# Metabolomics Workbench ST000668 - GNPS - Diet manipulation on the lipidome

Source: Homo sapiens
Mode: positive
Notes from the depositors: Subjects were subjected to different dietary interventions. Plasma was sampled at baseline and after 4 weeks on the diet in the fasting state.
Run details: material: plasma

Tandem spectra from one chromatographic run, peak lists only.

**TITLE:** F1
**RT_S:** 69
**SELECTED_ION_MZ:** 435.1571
|| mass || Intensity ||
|| 149.023 || 0.51 ||
|| 173.131 || 0.15 ||
|| 205.088 || 0.11 ||
|| 215.141 || 0.13 ||
|| 219.138 || 0.10 ||
|| 274.273 || 0.73 ||
|| 279.157 || 0.11 ||
|| 313.122 || 0.32 ||
|| 341.095 || 0.14 ||
|| 435.158 || 1.00 ||

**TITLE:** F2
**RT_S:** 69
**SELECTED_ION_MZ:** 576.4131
|| mass || Intensity ||
|| 184.072 || 0.34 ||
|| 435.154 || 0.08 ||
|| 447.258 || 0.02 ||
|| 476.312 || 0.09 ||
|| 492.743 || 0.02 ||
|| 494.322 || 1.00 ||
|| 500.310 || 0.07 ||
|| 518.321 || 0.96 ||
|| 559.380 || 0.07 ||
|| 576.410 || 0.24 ||

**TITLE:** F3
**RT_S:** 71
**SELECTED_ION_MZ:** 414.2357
|| mass || Intensity ||
|| 119.084 || 0.27 ||
|| 129.053 || 0.04 ||
|| 133.064 || 0.18 ||
|| 135.079 || 0.26 ||
|| 149.022 || 0.20 ||
|| 149.095 || 0.05 ||
|| 199.112 || 0.06 ||
|| 207.101 || 0.12 ||
|| 263.126 || 0.32 ||
|| 397.200 || 1.00 ||

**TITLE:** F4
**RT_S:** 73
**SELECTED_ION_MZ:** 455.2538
|| mass || Intensity ||
|| 59.062 || 0.39 ||
|| 135.080 || 0.13 ||
|| 149.095 || 0.07 ||
|| 207.100 || 0.32 ||
|| 263.128 || 0.30 ||
|| 304.299 || 0.25 ||
|| 318.303 || 0.11 ||
|| 397.202 || 1.00 ||
|| 419.184 || 0.22 ||
|| 455.251 || 0.07 ||

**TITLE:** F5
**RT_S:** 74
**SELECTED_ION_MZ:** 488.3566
|| mass || Intensity ||
|| 133.064 || 0.88 ||
|| 184.072 || 0.82 ||
|| 231.098 || 0.17 ||
|| 249.111 || 0.53 ||
|| 263.127 || 0.23 ||
|| 397.199 || 1.00 ||
|| 419.187 || 0.32 ||
|| 468.307 || 0.45 ||
|| 482.202 || 0.21 ||
|| 482.321 || 0.83 ||

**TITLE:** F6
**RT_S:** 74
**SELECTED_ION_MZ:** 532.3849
|| mass || Intensity ||
|| 133.064 || 0.33 ||
|| 184.072 || 0.53 ||
|| 231.102 || 0.42 ||
|| 249.111 || 0.97 ||
|| 397.201 || 1.00 ||
|| 419.181 || 0.31 ||
|| 468.311 || 0.51 ||
|| 482.320 || 0.86 ||
|| 488.300 || 0.50 ||
|| 501.298 || 0.71 ||

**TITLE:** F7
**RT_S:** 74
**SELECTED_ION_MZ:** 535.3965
|| mass || Intensity ||
|| 249.112 || 0.56 ||
|| 397.202 || 0.94 ||
|| 419.181 || 0.36 ||
|| 468.310 || 0.50 ||
|| 482.319 || 0.73 ||
|| 488.355 || 0.41 ||
|| 501.298 || 0.44 ||
|| 532.278 || 0.55 ||
|| 532.395 || 0.83 ||
|| 535.393 || 1.00 ||

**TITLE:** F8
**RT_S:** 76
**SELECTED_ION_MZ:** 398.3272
|| mass || Intensity ||
|| 119.084 || 0.21 ||
|| 133.064 || 0.17 ||
|| 135.080 || 0.36 ||
|| 136.083 || 0.19 ||
|| 159.020 || 0.28 ||
|| 207.100 || 0.13 ||
|| 208.104 || 0.12 ||
|| 264.130 || 0.13 ||
|| 371.197 || 1.00 ||
|| 398.326 || 0.68 ||

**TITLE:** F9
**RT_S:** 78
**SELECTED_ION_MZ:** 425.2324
|| mass || Intensity ||
|| 60.090 || 0.02 ||
|| 133.064 || 0.63 ||
|| 135.080 || 0.09 ||
|| 159.119 || 0.04 ||
|| 231.100 || 0.03 ||
|| 231.117 || 0.08 ||
|| 256.262 || 0.05 ||
|| 274.274 || 1.00 ||
|| 291.158 || 0.07 ||
|| 309.137 || 0.14 ||

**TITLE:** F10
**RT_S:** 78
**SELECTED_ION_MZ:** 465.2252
|| mass || Intensity ||
|| 133.063 || 0.59 ||
|| 159.084 || 0.05 ||
|| 177.123 || 0.08 ||
|| 256.266 || 0.08 ||
|| 274.274 || 1.00 ||
|| 291.160 || 0.17 ||
|| 405.170 || 0.25 ||
|| 425.334 || 0.23 ||
|| 425.352 || 0.16 ||
|| 465.224 || 0.77 ||

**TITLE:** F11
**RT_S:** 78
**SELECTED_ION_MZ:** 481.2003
|| mass || Intensity ||
|| 133.064 || 0.25 ||
|| 187.109 || 0.06 ||
|| 249.113 || 0.12 ||
|| 274.273 || 1.00 ||
|| 405.161 || 0.42 ||
|| 405.190 || 0.09 ||
|| 421.134 || 0.07 ||
|| 425.346 || 0.45 ||
|| 465.225 || 0.86 ||
|| 481.202 || 0.12 ||

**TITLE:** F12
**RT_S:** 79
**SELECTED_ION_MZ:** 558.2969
|| mass || Intensity ||
|| 184.073 || 0.24 ||
|| 274.272 || 0.07 ||
|| 405.165 || 0.06 ||
|| 465.225 || 0.10 ||
|| 476.309 || 0.07 ||
|| 481.198 || 0.10 ||
|| 494.323 || 1.00 ||
|| 499.222 || 0.14 ||
|| 530.352 || 0.06 ||
|| 558.293 || 0.93 ||

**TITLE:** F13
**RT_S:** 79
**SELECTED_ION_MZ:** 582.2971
|| mass || Intensity ||
|| 184.072 || 0.14 ||
|| 274.272 || 0.07 ||
|| 465.225 || 0.11 ||
|| 476.307 || 0.09 ||
|| 481.196 || 0.08 ||
|| 494.322 || 0.89 ||
|| 499.217 || 0.24 ||
|| 523.221 || 0.09 ||
|| 558.292 || 1.00 ||
|| 582.295 || 0.56 ||

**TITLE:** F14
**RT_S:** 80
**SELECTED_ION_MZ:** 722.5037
|| mass || Intensity ||
|| 494.320 || 0.36 ||
|| 499.216 || 0.12 ||
|| 523.220 || 0.08 ||
|| 531.246 || 0.14 ||
|| 558.292 || 0.78 ||
|| 582.292 || 0.33 ||
|| 590.320 || 0.30 ||
|| 590.423 || 0.08 ||
|| 618.304 || 1.00 ||
|| 722.502 || 0.30 ||

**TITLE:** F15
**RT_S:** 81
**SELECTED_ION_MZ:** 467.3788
|| mass || Intensity ||
|| 133.089 || 0.07 ||
|| 149.024 || 0.04 ||
|| 283.175 || 0.13 ||
|| 375.115 || 0.05 ||
|| 424.343 || 1.00 ||
|| 431.171 || 0.07 ||
|| 437.350 || 0.03 ||
|| 448.331 || 0.16 ||
|| 454.162 || 0.03 ||
|| 454.372 || 0.13 ||

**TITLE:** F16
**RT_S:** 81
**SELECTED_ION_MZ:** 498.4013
|| mass || Intensity ||
|| 283.176 || 0.10 ||
|| 327.204 || 0.16 ||
|| 337.271 || 0.84 ||
|| 375.111 || 0.08 ||
|| 424.341 || 0.78 ||
|| 431.175 || 0.18 ||
|| 448.340 || 0.10 ||
|| 460.278 || 0.18 ||
|| 478.292 || 1.00 ||
|| 498.400 || 0.19 ||

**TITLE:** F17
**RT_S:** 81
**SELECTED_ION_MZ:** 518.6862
|| mass || Intensity ||
|| 263.242 || 0.05 ||
|| 306.287 || 0.08 ||
|| 327.202 || 0.23 ||
|| 337.271 || 0.90 ||
|| 424.343 || 0.85 ||
|| 448.340 || 0.24 ||
|| 460.279 || 0.13 ||
|| 478.294 || 1.00 ||
|| 481.386 || 0.08 ||
|| 498.399 || 0.27 ||

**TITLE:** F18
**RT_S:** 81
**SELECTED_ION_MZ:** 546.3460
|| mass || Intensity ||
|| 125.000 || 0.06 ||
|| 184.073 || 0.93 ||
|| 337.274 || 0.03 ||
|| 502.328 || 0.20 ||
|| 520.340 || 1.00 ||
|| 546.345 || 0.26 ||

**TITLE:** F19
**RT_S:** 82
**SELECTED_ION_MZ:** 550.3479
|| mass || Intensity ||
|| 184.072 || 0.50 ||
|| 185.076 || 0.05 ||
|| 186.076 || 0.03 ||
|| 337.272 || 0.03 ||
|| 502.329 || 0.19 ||
|| 520.340 || 1.00 ||
|| 528.331 || 0.04 ||
|| 546.344 || 0.59 ||
|| 546.407 || 0.04 ||
|| 550.348 || 0.06 ||

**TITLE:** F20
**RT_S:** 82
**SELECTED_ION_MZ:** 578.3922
|| mass || Intensity ||
|| 184.073 || 0.19 ||
|| 502.330 || 0.07 ||
|| 520.339 || 1.00 ||
|| 546.345 || 0.19 ||
|| 550.348 || 0.03 ||
|| 578.392 || 0.08 ||

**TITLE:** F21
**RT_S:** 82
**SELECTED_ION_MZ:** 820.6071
|| mass || Intensity ||
|| 184.072 || 0.14 ||
|| 451.165 || 0.02 ||
|| 502.327 || 0.08 ||
|| 520.339 || 1.00 ||
|| 542.320 || 0.04 ||
|| 546.343 || 0.17 ||
|| 578.391 || 0.07 ||
|| 635.382 || 0.05 ||
|| 820.598 || 0.38 ||

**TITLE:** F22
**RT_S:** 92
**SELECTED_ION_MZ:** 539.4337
|| mass || Intensity ||
|| 162.956 || 0.03 ||
|| 184.073 || 0.06 ||
|| 475.224 || 0.25 ||
|| 489.229 || 0.05 ||
|| 502.329 || 0.10 ||
|| 503.412 || 0.04 ||
|| 520.340 || 1.00 ||
|| 521.421 || 0.08 ||
|| 534.295 || 0.98 ||
|| 539.433 || 0.05 ||

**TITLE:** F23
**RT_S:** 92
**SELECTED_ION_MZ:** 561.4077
|| mass || Intensity ||
|| 475.223 || 0.08 ||
|| 502.329 || 0.03 ||
|| 503.407 || 0.04 ||
|| 504.410 || 0.02 ||
|| 520.340 || 0.30 ||
|| 521.421 || 0.07 ||
|| 534.295 || 0.31 ||
|| 539.370 || 0.04 ||
|| 539.439 || 0.03 ||
|| 561.409 || 1.00 ||

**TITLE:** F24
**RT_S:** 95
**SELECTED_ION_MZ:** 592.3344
|| mass || Intensity ||
|| 119.085 || 0.06 ||
|| 133.065 || 0.02 ||
|| 277.215 || 0.02 ||
|| 279.122 || 0.03 ||
|| 279.231 || 0.04 ||
|| 413.195 || 0.03 ||
|| 533.263 || 0.25 ||
|| 547.268 || 0.12 ||
|| 557.455 || 0.08 ||
|| 592.331 || 1.00 ||

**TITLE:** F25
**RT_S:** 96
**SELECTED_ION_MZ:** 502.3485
|| mass || Intensity ||
|| 119.083 || 0.08 ||
|| 133.081 || 0.09 ||
|| 311.190 || 0.15 ||
|| 313.270 || 0.15 ||
|| 353.219 || 0.11 ||
|| 361.273 || 0.12 ||
|| 443.264 || 0.14 ||
|| 443.286 || 0.21 ||
|| 485.353 || 0.09 ||
|| 502.355 || 1.00 ||

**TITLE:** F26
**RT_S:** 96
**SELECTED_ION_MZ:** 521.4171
|| mass || Intensity ||
|| 146.982 || 0.04 ||
|| 184.074 || 0.04 ||
|| 313.274 || 0.09 ||
|| 459.248 || 0.72 ||
|| 517.373 || 0.03 ||
|| 518.321 || 1.00 ||

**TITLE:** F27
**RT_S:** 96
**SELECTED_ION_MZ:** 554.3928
|| mass || Intensity ||
|| 184.074 || 0.33 ||
|| 459.249 || 0.05 ||
|| 478.328 || 0.03 ||
|| 496.340 || 0.74 ||
|| 518.321 || 0.08 ||
|| 521.341 || 0.04 ||
|| 528.345 || 0.08 ||
|| 546.356 || 1.00 ||
|| 554.390 || 0.07 ||

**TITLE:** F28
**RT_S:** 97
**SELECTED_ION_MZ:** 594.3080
|| mass || Intensity ||
|| 371.231 || 0.15 ||
|| 496.338 || 0.16 ||
|| 509.265 || 0.26 ||
|| 546.353 || 0.16 ||
|| 556.444 || 0.67 ||
|| 568.335 || 0.60 ||
|| 570.354 || 0.61 ||
|| 577.371 || 0.59 ||
|| 584.311 || 0.25 ||
|| 594.304 || 1.00 ||

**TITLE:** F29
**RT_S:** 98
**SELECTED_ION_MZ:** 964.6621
|| mass || Intensity ||
|| 415.255 || 0.30 ||
|| 518.321 || 0.41 ||
|| 556.442 || 0.06 ||
|| 568.337 || 0.06 ||
|| 570.356 || 0.05 ||
|| 577.374 || 0.05 ||
|| 583.441 || 0.05 ||
|| 594.310 || 0.13 ||
|| 600.469 || 1.00 ||
|| 964.661 || 0.05 ||

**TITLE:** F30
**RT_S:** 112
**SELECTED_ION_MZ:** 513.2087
|| mass || Intensity ||
|| 125.000 || 0.03 ||
|| 184.073 || 0.83 ||
|| 235.147 || 0.04 ||
|| 426.357 || 0.19 ||
|| 457.154 || 0.05 ||
|| 492.345 || 0.06 ||
|| 510.357 || 1.00 ||
|| 513.213 || 0.03 ||
